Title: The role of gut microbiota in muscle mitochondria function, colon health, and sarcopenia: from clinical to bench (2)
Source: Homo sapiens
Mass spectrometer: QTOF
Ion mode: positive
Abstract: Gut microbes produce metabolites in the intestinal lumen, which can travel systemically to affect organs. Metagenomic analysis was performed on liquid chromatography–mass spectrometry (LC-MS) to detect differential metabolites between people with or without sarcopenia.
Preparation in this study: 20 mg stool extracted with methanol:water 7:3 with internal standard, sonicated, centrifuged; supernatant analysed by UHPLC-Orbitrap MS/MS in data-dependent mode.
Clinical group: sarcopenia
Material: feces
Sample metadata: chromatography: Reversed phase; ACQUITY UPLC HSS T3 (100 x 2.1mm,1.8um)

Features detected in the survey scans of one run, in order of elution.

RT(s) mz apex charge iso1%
349 323.183 9.9e2 - -
349 349.198 6.4e2 - -
349 341.193 3.4e2 - -
349 363.177 3.1e2 - -
350 329.149 6.5e2 - -
350 225.148 3.4e2 - -
350 309.167 2.9e2 - -
351 400.356 1.1e3 1 27
351 283.190 5.3e2 - -
351 561.338 2.7e2 - -
352 82.998 2.9e2 - -
352 629.293 4.0e2 - -
352 207.159 2.7e2 - -
353 348.274 1.1e3 - -
353 365.193 5.7e2 - -
353 504.210 5.4e2 - -
353 300.217 5.3e2 - -
353 109.101 3.4e2 - -
354 265.179 1.0e3 - -
354 305.172 7.5e2 - -
354 354.263 6.9e2 - -
354 95.049 3.1e2 - -
354 237.148 3.0e2 - -
355 353.147 4.8e2 - -
356 607.311 7.8e2 - -
356 213.148 5.1e2 - -
356 225.185 4.2e2 - -
356 186.119 3.3e2 - -
358 549.339 2.9e2 - -
358 261.101 2.8e2 - -
358 214.180 3.3e2 - -
359 414.336 2.9e2 - -
359 325.199 6.5e2 - -
360 353.146 4.0e2 - -
360 223.169 6.1e2 - -
360 318.228 6.0e2 - -
360 246.243 5.2e2 - -
361 225.148 3.4e2 - -
361 504.267 1.2e3 1 30
361 953.604 1.1e3 - -
361 361.176 7.2e2 - -
363 561.338 3.3e2 - -
363 397.228 7.2e2 - -
364 361.285 2.9e2 - -
365 354.264 6.1e2 - -
365 253.180 3.7e2 - -
365 107.070 4.2e2 - -
366 293.173 3.5e2 - -
366 251.163 3.2e2 - -
366 186.119 2.9e2 - -
366 346.258 3.4e2 - -
366 321.168 2.9e2 - -
367 714.303 6.0e2 - -
367 247.171 6.0e2 - -
367 241.179 5.4e2 - -
367 716.304 2.6e2 - -
368 323.137 4.4e2 - -
368 99.980 2.7e2 - -
368 385.342 1.2e3 - -
368 311.221 4.0e2 - -
368 265.141 3.2e2 - -
368 229.142 3.2e2 - -
368 353.230 2.7e2 - -
370 383.203 2.9e2 - -
370 529.889 3.6e2 - -
371 298.144 1.2e3 - -
371 187.064 2.5e2 - -
372 365.316 4.0e2 - -
372 99.980 2.6e2 - -
372 347.305 3.1e2 - -
373 633.326 4.6e2 - -
373 412.320 3.8e2 - -
373 107.967 3.1e2 - -
373 222.170 9.6e2 - -
373 89.060 8.0e2 - -
373 287.134 3.6e2 - -
374 385.114 5.0e2 - -
374 145.123 5.0e2 - -
374 306.085 4.4e2 - -
375 322.141 6.4e2 - -
376 360.237 3.6e2 - -
377 250.111 5.0e2 - -
377 325.199 3.0e2 - -
377 209.154 3.0e2 - -
378 381.311 3.4e2 - -
378 187.065 3.2e2 - -
378 107.070 3.0e2 - -
379 423.169 6.4e2 - -
379 285.290 6.3e2 - -
382 277.182 5.0e2 - -
383 298.144 6.5e2 - -
383 300.158 4.1e2 - -
383 99.980 3.1e2 - -
384 309.205 9.1e2 - -
384 484.242 3.9e2 - -
384 227.164 2.7e2 - -
384 229.139 3.9e2 - -
384 269.211 3.7e2 - -
386 406.352 9.0e2 - -
386 605.295 5.4e2 - -
386 588.290 3.5e2 - -
387 611.282 9.1e2 1 35
388 290.269 5.0e2 - -
389 240.987 3.4e2 - -
390 587.285 5.9e2 - -
390 593.327 3.0e2 - -
390 187.064 2.7e2 - -
391 342.227 2.7e2 - -
392 480.212 4.1e2 - -
392 325.199 2.9e2 - -
392 281.174 2.9e2 - -
393 302.214 7.6e2 - -
393 241.180 5.1e2 - -
393 107.967 4.1e2 - -
393 353.230 8.9e2 - -
393 207.158 2.9e2 - -
394 448.305 8.4e2 - -
394 263.162 5.1e2 - -
394 107.070 2.7e2 - -
395 267.196 4.3e2 - -
395 313.237 5.3e2 - -
397 211.169 7.2e2 - -
397 448.222 3.0e2 - -
397 318.228 2.8e2 - -
397 175.148 7.1e2 - -
397 266.152 3.4e2 - -
398 95.086 8.5e2 - -
398 193.159 7.6e2 - -
398 423.322 4.3e2 - -
398 81.070 5.7e2 - -
398 279.093 5.6e2 - -
398 109.101 4.6e2 - -
399 367.208 3.7e2 - -
399 157.974 3.0e2 - -
400 254.248 7.1e2 - -
400 272.259 1.0e3 - -
401 456.369 4.5e2 - -
401 339.042 4.3e2 - -
401 158.153 7.6e2 - -
401 209.153 3.2e2 - -
402 300.159 9.6e2 - -
402 325.200 3.3e2 - -
402 261.101 2.7e2 - -
403 533.343 2.8e2 - -
403 360.237 3.7e2 - -
404 321.168 3.3e2 - -
404 255.195 3.3e2 - -
404 333.203 9.8e2 - -
405 480.212 7.0e2 - -
405 256.263 4.0e2 - -
405 221.153 2.9e2 - -
406 240.987 3.4e2 - -
407 535.270 4.3e2 - -
407 279.157 3.6e2 - -
407 237.185 3.5e2 - -
407 316.285 3.0e2 - -
407 229.140 3.4e2 - -
408 283.190 4.1e2 - -
408 107.070 4.0e2 - -
408 328.248 1.1e3 1 21
408 369.224 4.4e2 - -
408 275.200 3.7e2 - -
409 239.164 2.7e2 - -
411 97.065 4.6e2 - -
412 109.065 3.5e2 - -
412 157.974 3.1e2 - -
412 187.064 2.7e2 - -
413 699.282 9.5e2 1 37
413 221.153 2.8e2 - -
413 360.237 2.8e2 - -
414 359.183 1.2e3 - -
414 277.179 7.4e2 - -
414 335.183 5.2e2 - -
414 295.189 2.8e2 - -
415 301.179 4.2e2 - -
415 385.379 3.6e2 - -
415 347.182 2.6e2 - -
417 531.328 5.8e2 - -
418 716.308 5.3e2 - -
418 221.153 4.5e2 - -
418 473.318 4.3e2 - -
418 714.303 1.0e3 - -
418 488.272 7.2e2 1 51
418 450.321 4.9e2 - -
418 491.297 3.5e2 - -
418 517.313 3.5e2 - -
418 107.070 2.8e2 - -
419 353.230 3.2e2 - -
419 294.214 2.7e2 - -
420 286.274 3.4e2 - -
421 277.178 2.9e2 - -
421 305.172 3.1e2 - -
421 325.199 2.5e2 - -
422 94.041 5.1e2 - -
422 240.987 5.1e2 - -
422 615.312 4.1e2 - -
423 237.184 3.5e2 - -
423 277.216 2.5e2 - -
423 295.227 1.3e3 1 20
424 716.313 3.7e2 - -
424 347.182 3.5e2 - -
424 619.311 6.3e2 - -
424 337.235 3.1e2 - -
425 655.274 1.1e3 1 35
426 189.091 1.1e3 - -
426 81.070 4.7e2 - -
426 621.326 3.6e2 - -
426 298.273 4.0e2 - -
427 286.274 3.6e2 - -
427 293.210 1.2e3 - -
427 351.214 1.0e3 - -
427 364.269 4.1e2 - -
428 311.221 7.6e2 - -
428 475.338 3.6e2 - -
428 277.177 3.0e2 - -
428 346.258 9.8e2 - -
428 407.327 7.3e2 - -
428 470.383 6.1e2 - -
428 447.319 4.9e2 - -
428 493.314 3.7e2 - -
429 414.300 7.8e2 - -
429 488.271 3.8e2 - -
430 472.302 1.1e3 - -
430 432.310 1.0e3 - -
430 615.313 8.4e2 1 33
430 253.216 6.7e2 - -
432 195.138 3.8e2 - -
432 519.328 4.3e2 - -
432 255.195 4.2e2 - -
432 107.967 3.5e2 - -
433 373.273 1.1e3 - -
433 298.274 4.3e2 - -
433 81.070 3.8e2 - -
433 429.239 5.1e2 - -
434 517.312 3.0e2 - -
435 621.326 6.4e2 - -
435 380.315 3.7e2 - -
435 531.326 3.1e2 - -
437 443.287 5.9e2 - -
437 262.981 6.5e2 - -
437 261.101 3.3e2 - -
438 305.173 3.7e2 - -
438 258.279 6.1e2 - -
438 369.224 4.4e2 - -
439 369.347 9.2e2 - -
439 535.269 5.7e2 - -
439 319.190 5.4e2 - -
439 475.303 4.1e2 - -
439 130.159 4.1e2 - -
439 89.060 3.5e2 - -
439 390.358 8.7e2 - -
439 323.183 4.7e2 - -
439 107.967 3.8e2 - -
440 104.993 7.2e2 - -
440 585.268 3.6e2 - -
440 353.230 2.9e2 - -
440 149.096 4.2e2 - -
441 119.085 9.8e2 - -
441 305.211 6.8e2 - -
441 453.167 6.2e2 - -
441 240.987 3.9e2 - -
441 432.237 8.5e2 - -
442 279.232 1.3e3 - -
442 389.268 4.8e2 - -
442 82.998 3.4e2 - -
443 335.219 9.7e2 - -
443 330.263 3.4e2 - -
444 338.967 6.0e2 - -
444 443.288 7.5e2 - -
444 421.305 6.0e2 - -
444 403.295 4.1e2 - -
444 327.007 3.6e2 - -
446 329.006 3.3e2 - -
447 533.343 6.3e2 - -
447 415.282 4.5e2 - -
447 514.349 3.9e2 - -
447 492.366 3.6e2 - -
448 591.316 4.8e2 - -
448 353.230 3.1e2 - -
448 286.238 3.6e2 - -
449 319.225 2.7e2 - -
449 583.252 1.3e3 1 29
450 321.240 4.0e2 - -
450 518.352 2.9e2 - -
450 365.193 2.7e2 - -
451 269.211 1.1e3 - -
451 291.193 9.2e2 - -
451 344.240 2.8e2 - -
451 517.349 9.0e2 - -
452 459.346 4.4e2 - -
452 95.085 3.7e2 - -
452 441.335 3.6e2 - -
452 427.356 7.9e2 - -
452 519.329 7.3e2 - -
452 517.312 5.3e2 - -
452 529.889 5.0e2 - -
453 357.279 1.3e3 - -
453 503.369 5.3e2 - -
453 473.287 2.8e2 - -
453 482.404 2.3e2 - -
454 434.312 3.1e2 - -
455 421.317 9.2e2 - -
455 768.535 8.4e2 - -
455 474.227 6.3e2 - -
455 407.301 4.3e2 - -
456 491.336 1.0e3 1 31
456 473.325 5.5e2 - -
457 441.335 4.1e2 - -
458 309.258 1.2e3 - -
458 426.261 9.2e2 - -
459 861.499 7.1e2 1 54
459 816.535 4.4e2 - -
459 882.501 1.1e3 1 49
459 904.489 5.6e2 - -
459 337.252 5.5e2 - -
460 514.216 5.2e2 - -
461 346.258 3.9e2 - -
462 427.356 4.2e2 - -
463 295.117 6.4e2 - -
463 480.212 5.3e2 - -
463 715.496 3.6e2 - -
463 107.086 8.9e2 - -
463 846.439 8.2e2 - -
463 397.201 5.6e2 - -
463 77.039 3.5e2 - -
464 91.055 1.3e3 - -
464 319.190 1.2e3 1 30
464 473.264 9.7e2 1 38
464 446.253 9.2e2 - -
464 714.493 8.1e2 - -
464 751.437 4.8e2 - -
465 240.987 3.6e2 - -
466 337.235 1.2e3 - -
466 825.452 3.7e2 - -
467 499.339 5.9e2 - -
467 423.325 3.6e2 - -
467 371.257 1.3e3 - -
467 427.223 9.0e2 - -
467 466.352 7.1e2 - -
467 328.248 5.0e2 - -
467 503.369 4.7e2 - -
467 533.342 3.5e2 - -
468 519.329 6.1e2 - -
468 531.328 5.9e2 - -
468 859.567 5.5e2 - -
468 440.277 6.9e2 - -
469 582.244 6.7e2 - -
469 583.253 1.3e3 - -
469 581.238 1.0e3 - -
469 599.247 5.0e2 - -
469 491.334 2.6e2 - -
471 309.204 5.6e2 - -
471 515.332 2.7e2 - -
471 81.070 3.7e2 - -
471 457.330 3.6e2 - -
471 95.085 3.2e2 - -
471 471.272 3.0e2 - -
472 480.212 9.2e2 - -
472 481.217 5.8e2 - -
472 346.258 4.9e2 - -
473 281.247 1.1e3 - -
473 251.200 6.8e2 - -
473 228.129 6.1e2 - -
473 338.967 5.6e2 - -
473 441.335 4.9e2 - -
473 714.303 3.0e2 - -
473 304.300 5.5e2 - -
473 207.158 3.5e2 - -
473 89.060 3.3e2 - -
474 321.240 8.2e2 - -
474 503.370 6.7e2 - -
474 229.141 3.1e2 - -
474 298.246 2.3e2 - -
474 142.976 8.7e2 - -
474 262.981 6.9e2 - -
474 570.914 2.4e2 - -
475 517.385 6.6e2 - -
475 240.987 3.7e2 - -
475 351.214 7.6e2 - -
475 163.133 5.4e2 - -
475 82.999 2.9e2 - -
476 319.190 2.9e2 - -
477 119.085 9.8e2 - -
477 453.167 1.0e3 - -
477 335.219 9.4e2 - -
478 130.159 4.8e2 - -
479 517.349 1.3e3 1 25
479 478.229 3.8e2 - -
479 299.257 4.6e2 - -
479 484.241 4.1e2 - -
479 541.218 3.8e2 - -
479 244.227 3.3e2 - -
479 519.327 3.0e2 - -
480 591.316 3.8e2 - -
480 714.302 3.4e2 - -
481 442.350 4.7e2 - -
481 452.276 4.0e2 - -
482 158.997 3.7e2 - -
483 311.221 5.2e2 - -
483 361.235 3.6e2 - -
